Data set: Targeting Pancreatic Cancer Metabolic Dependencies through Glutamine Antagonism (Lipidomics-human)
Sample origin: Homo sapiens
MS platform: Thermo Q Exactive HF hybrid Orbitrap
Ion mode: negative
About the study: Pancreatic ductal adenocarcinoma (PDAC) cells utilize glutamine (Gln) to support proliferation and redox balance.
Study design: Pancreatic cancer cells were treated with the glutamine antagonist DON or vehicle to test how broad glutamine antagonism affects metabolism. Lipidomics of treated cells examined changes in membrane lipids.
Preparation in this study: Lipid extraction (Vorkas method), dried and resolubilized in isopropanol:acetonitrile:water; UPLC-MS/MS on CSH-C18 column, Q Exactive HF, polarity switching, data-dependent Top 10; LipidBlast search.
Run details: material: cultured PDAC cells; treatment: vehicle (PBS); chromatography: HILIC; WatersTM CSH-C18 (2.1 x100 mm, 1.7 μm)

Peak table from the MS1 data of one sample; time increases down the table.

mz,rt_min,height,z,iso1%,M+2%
114.9364,23.49,1.1e5,-,-,-
90.9859,23.49,8.5e4,-,-,-
280.9045,23.59,2.8e4,-,-,-
114.9365,23.66,1.2e5,-,-,-
121.4791,23.66,2.2e4,-,-,-
90.9862,23.68,7.4e4,-,-,-
90.9546,23.72,8.6e4,-,-,-
121.5229,23.72,2.2e4,-,-,-
114.9365,23.75,1.1e5,-,-,-
91.0052,23.75,2.4e4,-,-,-
90.9856,23.77,8.3e4,-,-,-
254.9252,23.77,2.1e4,-,-,-
116.9333,23.79,8.8e4,-,-,-
362.8533,23.79,2.3e4,-,-,-
121.4772,23.82,2.1e4,-,-,-
90.9862,23.84,7.1e4,-,-,-
296.8819,23.84,3.9e4,-,-,-
327.8619,23.84,2.0e4,-,-,-
322.8611,23.86,2.5e4,-,-,-
90.9545,23.89,8.8e4,-,-,-
156.9073,23.89,5.6e4,-,-,-
285.8771,23.91,3.1e4,-,-,-
77.7722,23.91,1.9e4,-,-,-
252.8914,23.98,3.5e4,-,-,-
94.9965,24.02,4.0e4,-,-,-
90.9549,24.05,7.7e4,-,-,-
118.9323,24.05,3.4e4,-,-,-
264.8987,24.05,2.7e4,-,-,-
162.9591,24.07,9.3e4,-,-,-
191.0188,24.07,2.1e4,-,-,-
98.9231,24.11,2.0e4,-,-,-
172.9692,24.14,2.0e4,-,-,-
114.9365,24.16,1.1e5,-,-,-
211.9168,24.16,2.2e4,-,-,-
244.9026,24.18,3.6e4,-,-,-
90.9547,24.21,8.5e4,-,-,-
94.9966,24.21,3.1e4,-,-,-
118.0077,24.21,2.1e4,-,-,-
121.5224,24.21,2.1e4,-,-,-
96.9682,24.23,6.8e4,-,-,-
